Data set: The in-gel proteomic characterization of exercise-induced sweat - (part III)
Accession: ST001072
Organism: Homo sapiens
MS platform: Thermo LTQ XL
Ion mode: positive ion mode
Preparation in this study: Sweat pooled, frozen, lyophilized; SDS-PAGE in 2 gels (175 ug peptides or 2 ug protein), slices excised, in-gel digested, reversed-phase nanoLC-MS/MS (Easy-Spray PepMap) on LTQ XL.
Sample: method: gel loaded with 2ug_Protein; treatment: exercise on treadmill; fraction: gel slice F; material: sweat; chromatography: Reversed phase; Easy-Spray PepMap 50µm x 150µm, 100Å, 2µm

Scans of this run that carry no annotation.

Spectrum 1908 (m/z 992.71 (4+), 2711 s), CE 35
901.85 47
948.01 4
952.68 42
964.45 6
974.35 5
974.96 4
975.64 6
1128.52 5
1134.24 11
1196.01 6
1202.05 100

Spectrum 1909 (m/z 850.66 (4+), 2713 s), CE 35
473.32 71
572.53 64
709.47 46
724.12 43
725.42 82
732.46 75
782.76 42
797.72 45
805.73 99
832.44 54
833.37 96
834.67 92
835.53 55
911.12 42
919.81 75
938.06 56
976.43 57
977.41 71
978.11 53
992.48 63
1025.00 46
1033.51 49
1034.21 76
1093.50 45
1098.00 62
1173.87 65
1206.55 100
1207.63 46

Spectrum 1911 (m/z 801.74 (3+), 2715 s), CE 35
469.33 18
547.89 11
580.28 5
597.39 9
604.35 6
632.95 6
676.62 4
710.34 4
724.06 19
732.94 4
790.15 8
904.16 18
939.58 12
940.70 4
968.20 32
1032.82 5
1041.79 19
1106.36 11
1115.32 100
1196.73 8

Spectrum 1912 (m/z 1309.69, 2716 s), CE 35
675.48 4
710.51 100
808.65 4
825.45 5
1121.83 5
1139.58 14
1273.67 7
1274.66 6
1290.95 6
1291.72 44
1292.73 50

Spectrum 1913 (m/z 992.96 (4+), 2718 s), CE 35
851.26 5
879.56 6
897.41 5
901.83 54
947.97 8
952.64 45
964.56 6
974.68 12
975.70 9
1134.13 7
1134.83 5
1196.07 5
1202.12 100

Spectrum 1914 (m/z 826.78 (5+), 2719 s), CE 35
710.72 4
711.57 22
712.54 6
794.62 11
809.56 6
901.75 100
942.33 5
952.27 4
992.95 6

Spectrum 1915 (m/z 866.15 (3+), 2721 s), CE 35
457.29 7
556.45 8
741.37 8
789.68 15
795.61 100
801.26 7
827.24 7
833.05 12
840.60 11
847.62 16
848.60 6
850.70 9
851.56 10
853.90 7
854.61 14
935.59 7
936.38 10
953.59 10
1020.92 8
1024.86 7
1066.37 12
1070.35 31
1111.00 8
1123.94 17
1183.31 9
1192.28 17
1193.22 7
1225.10 12

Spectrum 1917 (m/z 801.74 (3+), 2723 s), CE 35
322.22 5
469.34 20
547.91 12
580.34 5
597.35 11
604.67 5
632.97 6
723.95 13
732.86 5
790.29 6
895.32 7
904.23 20
939.52 13
959.30 8
967.95 28
968.66 13
1032.79 4
1041.54 16
1042.24 8
1106.44 17
1115.27 100
1196.73 6

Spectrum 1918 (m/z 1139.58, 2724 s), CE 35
692.66 5
709.91 10
710.52 100
800.57 4
825.42 8
922.46 4
932.66 4
1038.55 4
1045.64 5
1063.65 5
1104.62 6
1106.69 5
1108.93 4
1109.62 7
1111.98 5
1112.80 15
1115.14 5
1116.73 5
1118.20 7
1120.43 9
1121.78 29
1122.78 45
1124.53 9

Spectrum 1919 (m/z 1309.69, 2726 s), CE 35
582.30 5
675.58 4
710.48 100
807.63 6
825.22 4
922.59 5
1121.71 6
1139.76 14
1273.64 6
1274.78 7
1279.77 8
1290.99 11
1291.76 50
1292.84 42

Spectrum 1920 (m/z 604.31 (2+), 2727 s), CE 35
432.65 13
497.40 14
530.70 5
540.31 11
545.85 14
550.38 8
554.86 100
555.48 5
561.40 6
567.98 7
576.31 5
580.44 7
581.52 6
582.18 5
585.40 12
586.25 19
590.39 59
594.50 10
595.46 15
628.47 11
665.49 6
764.52 6
765.61 6
766.91 11
848.38 6
864.70 7
1039.74 7
1108.68 6

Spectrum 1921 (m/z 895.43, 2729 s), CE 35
384.28 6
453.35 11
552.41 35
580.32 17
651.41 17
663.23 6
679.51 8
680.67 8
681.48 30
727.62 11
742.56 7
748.55 10
750.60 41
766.49 15
777.83 6
778.45 67
780.29 13
796.51 100
830.16 9
831.62 6
837.20 12
849.47 18
850.43 8
867.02 18
867.63 90
876.92 18
877.54 78
878.42 10

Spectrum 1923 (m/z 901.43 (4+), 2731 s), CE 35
473.33 15
528.13 7
572.47 7
629.55 7
709.50 7
725.70 20
732.51 7
782.78 8
831.52 8
842.25 9
846.72 63
851.13 100
853.54 9
863.48 10
871.88 32
971.61 7
977.32 9
992.50 15
1021.40 15
1044.59 7
1093.61 8
1128.72 22
1134.42 42
1135.39 23
1174.29 15
1199.51 10
1206.67 22
1207.79 12

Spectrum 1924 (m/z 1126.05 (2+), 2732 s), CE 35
544.35 6
564.20 10
731.49 12
818.51 20
844.74 62
879.37 10
901.35 19
933.51 5
948.46 7
976.36 16
987.21 8
994.37 14
1047.56 5
1089.48 25
1090.60 7
1107.49 100
1108.57 31
1144.66 47
1145.73 15
1257.68 31
1258.72 11
1372.82 31
1373.85 8
1433.61 13
1443.98 13
1520.64 6
1687.87 52
1688.89 26

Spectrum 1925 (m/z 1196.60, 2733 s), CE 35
710.51 100
825.53 5
1131.69 4
1160.72 5
1161.70 8
1166.70 4
1178.67 52
1179.69 55

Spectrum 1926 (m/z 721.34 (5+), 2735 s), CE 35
452.04 9
505.13 11
508.26 12
517.84 9
567.37 10
579.24 19
581.33 14
582.43 14
606.56 23
607.40 100
642.12 13
645.90 14
649.31 13
661.68 12
678.23 14
686.00 10
691.47 12
693.55 10
694.51 12
703.27 52
704.29 21
712.60 9
744.42 9
831.59 11
896.01 9
954.58 17
986.30 9
1529.43 9

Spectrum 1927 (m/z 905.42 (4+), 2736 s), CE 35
473.33 14
733.66 15
839.42 19
846.40 12
850.83 47
854.26 10
855.21 100
858.66 12
871.65 14
875.68 19
876.29 12
885.91 12
887.15 13
889.95 77
1034.37 10
1066.84 14
1090.90 15
1094.49 36
1095.14 37
1110.90 12
1133.93 17
1135.44 13
1138.86 11
1139.58 13
1140.18 17
1144.59 10
1182.48 13
1222.75 17

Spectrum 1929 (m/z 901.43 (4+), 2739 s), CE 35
473.38 13
572.48 9
709.54 7
725.71 18
782.04 9
825.63 7
842.25 15
846.77 53
851.14 100
853.69 7
863.51 8
871.88 22
888.58 8
971.79 10
992.59 13
1011.61 7
1021.00 8
1021.69 7
1034.06 8
1044.64 10
1128.71 18
1134.18 23
1134.96 21
1135.87 16
1173.79 12
1199.81 7
1206.70 18
1207.66 9

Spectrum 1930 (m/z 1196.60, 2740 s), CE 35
452.27 5
693.48 5
710.49 100
825.49 5
1160.70 7
1161.69 8
1166.76 4
1178.71 49
1179.66 51

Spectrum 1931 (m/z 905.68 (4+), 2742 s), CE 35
473.44 14
839.38 31
846.04 14
846.74 12
850.80 65
853.74 15
854.71 35
855.32 91
858.82 16
871.78 16
875.55 12
876.16 24
882.46 19
885.58 15
890.01 100
892.57 14
1034.22 14
1038.15 18
1050.07 15
1066.55 26
1094.86 95
1133.78 12
1134.82 14
1138.63 16
1139.54 24
1140.31 14
1144.83 14
1181.97 18

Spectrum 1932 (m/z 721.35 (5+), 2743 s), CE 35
507.03 4
527.91 6
585.54 4
606.35 9
607.37 40
629.61 7
678.25 9
690.59 5
703.24 10
704.15 8
706.44 6
709.60 9
712.85 6
744.05 15
782.10 13
831.55 8
846.67 8
851.05 100
896.11 15
907.23 4
957.73 6
971.60 8
977.92 17
986.00 5

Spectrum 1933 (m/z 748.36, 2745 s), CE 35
236.94 4
348.31 5
405.28 9
463.29 7
481.38 10
504.54 9
520.32 5
532.39 5
534.29 27
535.38 5
552.37 5
562.34 7
580.30 77
603.34 50
613.38 5
619.40 7
631.30 100
633.41 5
649.42 46
685.50 14
702.42 40
703.56 6
712.26 5
713.39 4
720.46 57
729.71 6
730.47 78
731.42 5

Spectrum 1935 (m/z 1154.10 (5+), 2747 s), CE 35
967.21 11
980.20 11
1018.29 11
1033.33 12
1073.66 25
1110.99 19
1118.37 20
1121.90 21
1124.81 17
1125.81 17
1126.73 14
1128.63 21
1133.73 21
1134.40 13
1135.93 30
1136.80 14
1201.50 29
1205.76 31
1207.54 13
1238.03 14
1260.41 11
1278.39 100
1279.35 14
1282.05 13
1297.05 17
1369.71 26
1431.44 13
1655.62 11

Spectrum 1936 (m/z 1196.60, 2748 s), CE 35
452.43 4
693.39 5
710.45 100
825.57 5
1052.67 5
1131.60 5
1160.70 6
1161.71 10
1178.15 5
1178.77 50
1179.71 46

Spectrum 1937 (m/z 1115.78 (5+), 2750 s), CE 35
942.96 18
959.15 17
964.20 19
1056.37 22
1074.85 44
1098.50 17
1099.22 20
1099.96 55
1103.40 100
1159.62 18
1175.74 17
1200.51 20
1201.99 19
1202.81 44
1203.63 17
1209.55 17
1213.10 23
1229.18 43
1252.21 32
1253.19 16
1257.11 26
1285.94 21
1335.12 18
1343.44 18
1366.74 35
1367.49 32
1423.79 24
1459.26 20

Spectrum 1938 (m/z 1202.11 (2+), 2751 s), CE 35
481.24 15
580.29 28
710.50 34
711.48 10
895.49 11
939.51 10
1023.63 9
1052.61 9
1094.58 14
1128.93 22
1134.62 16
1135.33 8
1139.64 10
1178.64 9
1183.91 13
1184.69 12
1309.83 17
1380.87 16
1508.80 13
1655.79 9
1693.83 18
1694.87 9
1806.91 13
1807.98 10
1824.00 100
1824.94 84
1923.15 16
1924.18 13

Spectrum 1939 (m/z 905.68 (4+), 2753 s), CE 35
473.46 14
733.60 11
839.33 24
850.68 47
851.45 11
855.18 100
858.77 13
859.49 10
871.72 13
875.44 13
876.13 12
881.91 9
882.75 12
885.27 11
889.96 89
977.66 10
1033.64 13
1038.08 15
1066.50 15
1090.76 11
1094.52 68
1095.28 15
1133.88 17
1134.94 11
1138.92 22
1139.95 28
1181.97 15
1222.57 10

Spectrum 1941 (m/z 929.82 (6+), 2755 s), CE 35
758.49 80
769.95 21
854.20 33
858.59 47
882.37 24
896.52 23
900.13 23
903.66 59
907.07 94
911.16 21
915.60 20
918.29 18
960.82 62
968.54 30
998.88 39
1037.27 22
1110.97 25
1133.71 47
1138.57 67
1144.32 41
1144.97 22
1161.86 44
1181.87 28
1182.63 21
1183.64 38
1200.98 80
1205.48 100
1296.88 28

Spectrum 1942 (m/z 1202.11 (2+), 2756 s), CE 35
481.21 11
552.40 8
580.26 27
710.45 34
825.56 8
1023.59 9
1094.56 10
1128.72 12
1129.61 8
1134.70 21
1139.76 9
1165.80 10
1179.82 9
1183.76 12
1184.86 30
1309.70 20
1380.71 17
1432.02 9
1508.92 11
1566.72 8
1693.90 18
1694.97 8
1806.50 11
1807.40 9
1824.04 100
1825.05 71
1922.92 17
1924.06 10

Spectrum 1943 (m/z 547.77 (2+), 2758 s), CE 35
440.72 18
474.27 5
475.19 8
489.25 15
490.08 5
498.39 100
512.25 7
515.19 4
525.01 6
529.04 7
529.89 6
533.84 35
534.48 6
538.94 8
580.32 8
652.43 6
748.43 7
751.52 6
977.52 7
995.50 8

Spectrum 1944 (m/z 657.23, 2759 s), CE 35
204.04 34
274.19 11
292.08 10
366.22 100
454.23 6
467.75 5
469.28 6
470.36 10
471.56 5
543.22 7
548.51 9
562.94 11
571.47 6
581.76 8
582.96 6
597.57 13
598.47 10
599.42 11
601.46 10
611.12 9
629.02 6
636.27 6
638.46 17
639.28 41
640.20 8
645.27 5
647.67 29
648.88 13

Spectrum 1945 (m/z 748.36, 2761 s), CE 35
237.12 4
306.23 6
348.19 4
405.37 8
463.18 10
481.27 14
520.31 5
532.27 6
534.31 35
535.39 5
552.40 10
562.31 10
580.39 94
603.32 55
606.29 5
619.41 8
631.33 100
633.37 6
649.33 57
677.54 5
685.72 10
702.38 35
703.36 5
712.37 8
713.08 4
720.45 61
730.39 72
731.35 5

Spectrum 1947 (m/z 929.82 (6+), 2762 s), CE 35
758.52 79
854.22 29
858.61 46
882.34 35
896.53 23
900.11 21
903.67 68
907.11 88
911.25 19
918.37 19
960.78 59
968.48 22
972.99 25
998.66 27
1037.17 19
1037.97 22
1110.59 23
1133.50 39
1138.31 38
1144.08 21
1144.73 38
1161.86 30
1179.13 22
1182.22 24
1183.60 29
1200.90 66
1205.47 100
1296.82 31

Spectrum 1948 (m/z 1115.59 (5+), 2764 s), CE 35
844.88 20
959.28 21
964.29 30
1034.32 16
1045.57 15
1056.16 16
1074.81 31
1098.89 19
1099.76 100
1102.97 51
1103.64 68
1175.74 29
1184.27 17
1200.58 17
1202.58 21
1203.23 18
1209.48 21
1213.26 24
1229.06 56
1252.84 18
1257.18 31
1269.96 20
1286.08 18
1334.84 15
1343.13 18
1344.08 29
1445.71 20
1446.52 17

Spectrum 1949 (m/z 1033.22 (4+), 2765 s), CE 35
847.12 4
851.00 5
893.04 4
897.61 7
901.87 62
952.77 39
988.75 4
993.16 95
994.21 5
1134.42 20
1162.05 5
1190.20 4
1196.17 16
1196.79 4
1201.82 100
1202.44 94
1269.71 5
1323.79 8

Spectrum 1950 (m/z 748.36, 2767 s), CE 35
237.27 4
348.19 6
405.38 10
463.38 8
481.38 11
504.29 5
520.32 5
532.51 6
534.38 32
552.42 9
562.31 11
580.35 100
603.32 47
613.31 7
619.42 7
631.28 92
633.36 10
649.30 56
661.33 4
685.46 4
686.22 6
702.41 40
712.27 4
720.48 57
729.78 11
730.41 56

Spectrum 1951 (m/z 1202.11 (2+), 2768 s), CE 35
481.32 13
552.41 9
580.26 24
710.56 38
1023.51 10
1052.72 8
1129.00 18
1134.28 30
1135.18 11
1139.82 8
1162.13 13
1165.61 10
1183.94 17
1184.94 31
1309.77 10
1377.68 10
1380.83 18
1431.85 10
1480.26 8
1481.04 16
1693.83 25
1694.71 12
1806.96 13
1824.08 100
1825.07 86
1923.15 16
1924.16 20
1935.02 9

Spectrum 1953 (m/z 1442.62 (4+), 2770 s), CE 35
1165.39 5
1205.73 5
1220.08 5
1255.99 7
1260.59 12
1297.04 100
1298.00 10
1298.91 5
1333.24 14
1354.17 4
1369.87 71
1504.74 5
1553.47 28
1558.71 17
1607.38 77
1670.01 4
1704.44 4
1728.68 6
1883.31 4

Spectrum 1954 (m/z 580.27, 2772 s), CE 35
237.07 25
334.18 5
336.24 10
348.23 10
352.25 12
366.19 4
435.23 5
451.17 14
463.25 32
465.27 4
480.72 6
481.39 42
493.42 7
509.26 6
534.31 16
535.36 7
552.27 100
562.24 47
563.25 6

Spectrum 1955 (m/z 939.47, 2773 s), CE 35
710.49 100
902.17 8
921.78 9
922.56 26

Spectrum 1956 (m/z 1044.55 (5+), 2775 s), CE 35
902.26 10
952.61 11
953.35 12
1004.20 9
1010.94 19
1011.69 11
1012.91 10
1014.31 12
1023.83 14
1026.56 13
1028.74 9
1030.27 17
1032.49 14
1133.60 13
1153.71 10
1161.89 100
1179.41 11
1183.12 31
1195.91 23
1200.83 35
1201.87 10
1203.22 10
1205.07 96
1220.76 14
1269.95 16
1298.94 15
1333.73 10
1501.66 11

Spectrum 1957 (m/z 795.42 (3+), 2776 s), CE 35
469.49 11
547.94 42
580.43 18
597.34 12
604.58 13
646.59 11
724.01 13
748.40 16
759.56 10
776.99 10
778.43 16
779.40 10
780.20 13
780.96 23
783.96 10
858.72 15
895.39 23
902.64 100
904.27 36
959.53 28
968.48 10
969.24 11
973.27 11
1023.64 12
1094.62 15
1106.28 22
1178.65 32
1179.68 23

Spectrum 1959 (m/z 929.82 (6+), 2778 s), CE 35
758.47 93
759.56 22
770.28 31
845.63 20
854.41 35
858.66 55
882.29 53
896.58 27
900.12 30
903.59 70
907.26 100
911.10 28
915.40 27
960.88 76
968.39 36
972.93 31
998.87 53
1037.55 26
1110.85 35
1133.67 74
1138.35 59
1144.41 72
1161.92 35
1182.27 39
1183.60 34
1200.90 71
1204.91 22
1205.57 95

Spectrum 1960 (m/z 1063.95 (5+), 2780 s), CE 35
515.36 6
602.38 7
972.64 5
998.84 10
1000.97 7
1004.50 5
1027.02 6
1030.42 8
1032.17 6
1034.09 26
1037.37 7
1038.21 6
1045.95 12
1046.79 5
1047.66 7
1050.14 7
1129.34 13
1157.86 74
1179.52 100
1184.08 7
1196.73 20
1201.14 93
1234.39 8
1243.14 11
1251.30 8
1255.36 7
1259.37 17
1268.53 10

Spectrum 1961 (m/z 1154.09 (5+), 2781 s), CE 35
616.23 15
834.39 17
905.63 31
980.80 17
1038.69 17
1054.66 15
1089.35 25
1113.90 16
1125.80 37
1126.63 27
1127.82 17
1132.29 44
1133.33 35
1135.77 67
1136.89 51
1201.68 37
1205.85 62
1238.11 60
1260.78 16
1275.72 16
1278.56 100
1297.05 73
1369.90 57
1422.56 20
1431.57 17
1443.56 32
1485.88 41
1553.31 25

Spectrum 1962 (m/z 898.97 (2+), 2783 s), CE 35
359.29 26
544.55 31
563.50 49
742.36 100
803.52 28
804.13 44
813.66 80
852.43 40
854.79 29
870.33 25
871.58 48
875.68 32
876.79 26
880.51 62
881.55 53
926.60 59
966.66 51
984.31 37
1027.80 51
1037.40 37
1055.66 61
1086.15 86
1087.44 98
1088.48 33
1211.75 40
1310.65 28
1381.67 53
1438.75 35

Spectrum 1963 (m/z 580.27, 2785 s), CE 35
237.17 23
334.18 6
336.28 9
348.25 9
352.14 12
435.24 7
451.23 12
463.18 27
481.22 47
493.37 5
509.30 6
533.78 5
534.39 15
535.33 12
552.34 100
561.72 11
562.35 43
563.31 6

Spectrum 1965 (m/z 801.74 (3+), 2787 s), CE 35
322.31 4
469.30 17
547.95 15
580.35 4
597.39 10
604.46 6
633.00 4
676.52 4
724.06 18
733.12 6
790.12 7
895.37 8
903.99 15
939.60 15
959.58 4
968.22 35
1041.81 20
1106.43 16
1115.28 100
1196.69 7

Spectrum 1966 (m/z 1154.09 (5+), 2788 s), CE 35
905.97 6
930.29 7
942.34 11
1074.12 11
1095.86 10
1113.65 9
1114.39 5
1124.81 6
1136.28 13
1137.23 5
1165.32 8
1169.64 16
1201.89 11
1206.02 52
1207.39 6
1238.02 10
1242.18 6
1256.41 9
1260.64 8
1278.67 100
1279.57 5
1297.32 19
1319.32 6
1329.44 10
1333.80 6
1369.59 14
1370.26 38
1607.48 6

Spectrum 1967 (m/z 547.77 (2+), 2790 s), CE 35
237.12 5
440.98 18
474.24 4
475.27 7
489.20 12
489.99 6
498.42 100
515.38 4
525.11 7
529.24 10
530.37 6
533.79 42
534.40 6
538.93 10
580.45 7
748.39 6
751.37 4
880.62 5
977.44 8
995.62 7

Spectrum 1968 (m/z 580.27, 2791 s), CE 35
209.18 6
237.21 27
334.13 4
336.16 17
348.21 8
352.22 11
366.24 5
435.24 8
451.26 15
463.27 29
465.33 6
481.21 59
493.35 6
509.38 6
534.20 26
535.30 14
544.42 4
551.79 15
552.43 100
561.77 18
562.43 52
563.36 6
